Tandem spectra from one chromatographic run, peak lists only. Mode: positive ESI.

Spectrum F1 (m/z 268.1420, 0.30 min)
84.9599:16 122.0714:13 136.0620:9 184.0284:17 190.9888:18 192.9864:10 202.0387:10 202.9707:18 204.0181:22 216.9509:10 220.9817:100 221.9829:22 222.9790:12 268.1417:26

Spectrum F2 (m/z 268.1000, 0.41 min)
101.0599:6 110.0714:18 117.0547:4 136.0619:56 137.0460:11 150.0552:5 152.0569:100 153.0407:3 153.0600:5 164.0707:8 208.0607:30 209.0642:4 225.1237:8

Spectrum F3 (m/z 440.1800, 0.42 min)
84.0446:4 86.0966:7 96.0445:4 98.0601:4 126.0551:23 132.1020:7 137.0460:6 138.0551:100 139.0585:8 168.0658:43 212.0920:4 240.0865:4 258.0973:6 276.1076:20

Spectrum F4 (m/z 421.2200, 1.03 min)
57.0706:4 66.9036:4 70.0656:7 71.0861:5 85.1016:7 86.0965:5 100.0215:5 110.0714:5 136.0759:6 149.0239:10 153.1468:6 166.1583:5 403.2102:5 421.2198:100

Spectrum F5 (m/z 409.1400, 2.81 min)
110.0715:6 148.0733:32 180.1018:6 202.0839:100 203.0874:11 327.1677:79 328.1707:17 364.2607:4

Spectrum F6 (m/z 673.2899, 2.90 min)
180.1020:4 285.1592:5 343.1656:34 344.1731:100 345.1766:17 469.2566:4 548.2051:3 673.2900:11

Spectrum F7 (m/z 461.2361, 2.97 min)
126.0915:3 157.0610:13 180.1020:100 181.1055:10 305.1855:6

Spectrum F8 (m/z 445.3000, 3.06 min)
69.0703:62 81.0701:100 95.0857:86 99.0805:67 107.0854:84 109.1013:97 119.0858:56 121.1012:74 133.1017:58 145.1014:65 159.1168:67 180.1025:67 409.2732:75 427.2817:68

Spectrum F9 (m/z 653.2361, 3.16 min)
180.1018:5 315.1684:3 333.0627:81 334.0655:11 343.1632:100 344.1664:18

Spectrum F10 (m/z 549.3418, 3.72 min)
180.1019:4 299.1749:37 300.1825:100 301.1862:18 424.2599:7 425.2668:11 549.3417:33

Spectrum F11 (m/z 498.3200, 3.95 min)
75.0266:100 81.0701:5 85.0649:5 92.0529:27 95.0856:5 109.1012:5 124.0427:31 159.1170:5 335.2366:8 426.2810:4 444.2928:10 445.2929:5 462.3038:7 480.3148:5

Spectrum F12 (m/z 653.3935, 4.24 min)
126.0914:6 134.0964:10 168.1020:5 176.1071:11 194.1178:5 218.1177:5 236.1282:100 237.1315:12 361.2124:23 362.2156:4

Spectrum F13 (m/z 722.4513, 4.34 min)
138.0916:3 166.0864:4 168.1021:14 180.1020:100 181.1056:8 287.1748:6 288.1564:4 293.1852:4 305.1854:25 306.1887:5 430.2703:37 431.2735:10

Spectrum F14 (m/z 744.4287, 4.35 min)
81.0699:4 148.0734:52 180.1021:28 181.1049:4 202.0838:100 203.0881:9 315.1675:32 325.1536:7 326.1562:7 327.1674:16 451.2419:5 452.2520:88 453.2549:24 744.4341:9

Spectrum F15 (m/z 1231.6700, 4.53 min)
224.0597:9 242.0698:3 331.1323:13 349.1438:100 350.1470:11 367.1544:27 368.1576:3 385.1440:10 456.2174:9 510.2276:12 635.3126:5

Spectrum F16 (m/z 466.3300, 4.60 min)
75.0266:100 81.0701:3 92.0529:27 161.1325:4 174.0948:3 175.1482:3 201.1638:3 321.2575:4 339.2684:5 418.3319:4 430.3138:11 431.3171:4 448.3245:4 466.3352:4

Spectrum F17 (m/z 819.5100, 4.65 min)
180.1024:3 355.2633:6 413.2689:4 429.2300:30 430.2325:6 447.2419:100 448.2459:21 470.2561:4

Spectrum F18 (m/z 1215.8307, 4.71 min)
395.2261:16 413.2362:86 414.2399:14 429.2297:7 430.2345:7 431.2469:100 432.2492:17 447.2412:14 448.2469:12 449.2576:36 450.2613:9 465.2499:8 467.2699:15 823.5344:13

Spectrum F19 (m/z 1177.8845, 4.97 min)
135.1167:5 161.1325:4 175.1481:4 189.1637:3 195.1379:5 215.1796:6 221.1537:4 243.2105:4 247.1691:3 321.2573:4 339.2684:12 357.2790:100 358.2823:18 375.2892:6

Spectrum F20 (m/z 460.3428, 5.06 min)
81.0680:6 95.0833:7 107.0832:6 109.0988:7 121.0986:5 147.1140:5 149.0934:26 159.1141:5 165.0882:6 189.1275:6 303.2314:5 442.3317:100 443.3355:35 460.3427:39

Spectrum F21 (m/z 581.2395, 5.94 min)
229.0976:7 241.0973:53 242.1003:9 253.0972:49 254.0994:8 255.1128:9 281.2943:7 282.2787:22 283.1074:100 284.1105:19 295.1075:47 296.1103:7 297.1240:18 299.1382:22

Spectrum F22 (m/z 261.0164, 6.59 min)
102.0674:6 152.9841:9 170.9953:15 176.0004:43 177.2030:7 194.0111:100 195.0146:9 197.1580:8 202.0972:6 203.0938:9 217.0273:8 238.0013:31 244.1186:33

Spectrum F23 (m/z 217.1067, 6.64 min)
105.9668:5 133.9302:7 134.0716:8 135.9268:7 151.9407:26 153.9372:37 159.0921:6 174.1025:8 175.0982:31 176.0808:17 177.0767:6 200.0815:6 214.2722:6 217.1070:100

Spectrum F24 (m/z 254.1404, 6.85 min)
64.9778:7 87.0443:6 118.9715:7 151.0118:4 172.0864:5 184.8891:16 185.8900:5 186.9950:5 195.0126:17 212.0400:3 213.0633:3 213.1096:3 224.0896:3 254.1403:100

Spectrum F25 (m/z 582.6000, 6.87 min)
64.9778:12 162.0796:7 162.9971:8 281.2946:38 282.2776:100 283.2825:9 299.3061:29 388.7531:7 537.5363:12

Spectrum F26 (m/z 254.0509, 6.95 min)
64.9778:96 83.9157:17 87.0442:34 104.0139:20 118.9718:36 152.0073:34 184.8892:100 184.9818:25 194.0543:32 195.0130:100 213.0645:25 213.1133:25

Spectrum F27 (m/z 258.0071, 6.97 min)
80.9481:3 87.9771:100 90.9767:15 104.0083:75 105.0036:10 147.0143:18 190.0199:25

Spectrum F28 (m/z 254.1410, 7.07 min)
64.9779:12 87.0442:3 87.9771:4 104.8663:3 118.9718:15 172.0867:6 184.8888:26 184.9807:4 186.9953:5 194.0546:5 195.0134:6 212.0405:3 213.1124:5 254.1406:100

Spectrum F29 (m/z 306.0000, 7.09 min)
62.9823:4 64.9779:16 90.9769:41 101.0705:3 170.0303:100

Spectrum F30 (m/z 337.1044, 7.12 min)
52.0422:4 64.9778:38 80.9955:5 90.9768:100 158.9642:57 172.0862:6 226.9514:36 254.9812:6 296.1499:10 311.1449:6 337.1064:57

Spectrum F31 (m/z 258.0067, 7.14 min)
80.9480:8 87.9771:100 90.9767:14 104.0083:67 105.0037:8 120.9872:4 147.0139:17 190.0204:24

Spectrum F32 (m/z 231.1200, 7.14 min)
83.0606:27 87.9771:26 90.9767:47 104.0083:32 107.0605:12 148.0869:42 149.0712:20 150.0663:51 162.9979:100 165.9623:8 184.8895:7 189.1138:21 190.0972:20 231.1236:87

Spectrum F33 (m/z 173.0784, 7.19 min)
59.0608:5 72.0447:3 113.0709:4 130.0612:100 131.0653:6 131.0816:14 173.0788:42

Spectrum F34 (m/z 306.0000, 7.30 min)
64.9779:13 90.9768:30 101.0709:4 170.0301:100

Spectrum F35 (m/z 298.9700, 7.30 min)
87.9771:11 89.0597:4 90.9767:38 104.0084:7 135.0031:3 147.0140:3 162.9979:100 164.0015:5 184.8887:13 190.0192:5 230.9855:8

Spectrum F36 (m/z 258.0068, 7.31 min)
80.9482:11 87.9771:100 90.9766:15 104.0083:77 105.0036:8 120.9871:4 147.0142:17 190.0201:22

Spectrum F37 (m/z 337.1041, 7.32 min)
64.9779:20 90.9768:100 96.0940:5 132.9872:15 158.9643:71 184.8893:8 226.9516:30 253.1374:4 254.9827:5 296.1485:5 337.1045:45

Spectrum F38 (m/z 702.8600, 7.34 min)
59.0496:27 78.9763:5 90.9767:53 95.8842:5 102.0686:6 112.8721:7 144.9299:7 158.9644:56 162.9986:12 172.9449:5 226.9520:100 294.9391:7 514.3949:7

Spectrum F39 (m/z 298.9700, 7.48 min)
87.9771:8 90.9767:38 104.0083:6 135.0031:3 162.9979:100 164.0014:4 184.8891:12 190.0193:4 230.9849:7

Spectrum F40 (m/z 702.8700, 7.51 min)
59.0497:5 68.0134:4 90.9767:57 135.8919:3 158.9644:56 162.9977:12 226.9518:100 362.9263:15 408.8752:3 492.1580:3 535.5853:4 543.5216:4 555.6490:4

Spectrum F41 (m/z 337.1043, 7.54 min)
64.9779:12 90.9767:100 132.9869:4 134.8773:3 158.9642:56 184.8900:4 226.9519:31 268.9989:4 337.1047:26

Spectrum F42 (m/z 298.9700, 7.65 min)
87.9772:11 89.0598:5 90.9768:40 104.0085:6 133.0860:3 135.0030:3 162.9979:100 164.0021:6 184.8890:16 190.0203:5 230.9851:8

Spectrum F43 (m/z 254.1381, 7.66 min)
62.9823:1 64.9778:3 82.0652:2 94.0211:1 118.9719:9 172.0874:7 184.8892:21 184.9813:2 185.8890:2 186.9958:2 195.0114:2 213.1137:6 227.1312:2 254.1407:100

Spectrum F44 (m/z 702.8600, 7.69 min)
90.9767:55 158.9643:60 226.9518:100 227.9553:4 294.9387:4 362.9268:14

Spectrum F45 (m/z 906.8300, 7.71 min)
90.9768:36 158.9644:45 226.9519:100 227.9552:4 294.9377:3 362.9273:21 430.9138:12

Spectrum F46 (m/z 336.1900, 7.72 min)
80.9481:9 90.9767:6 148.0868:6 149.0712:27 204.8949:8 213.1137:23 230.8743:26 232.8702:11 254.1406:11 270.8689:34 272.8659:20 288.8795:26 290.8769:15 336.1932:100

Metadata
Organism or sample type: Rattus norvegicus
Instrument: Q Exactive
Preparation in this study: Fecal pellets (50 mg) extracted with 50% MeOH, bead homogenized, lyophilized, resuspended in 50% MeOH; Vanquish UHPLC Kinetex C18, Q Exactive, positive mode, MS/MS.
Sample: material: feces
Project: ONR RatStudy
Tags: Sleep Deprivation
Accession: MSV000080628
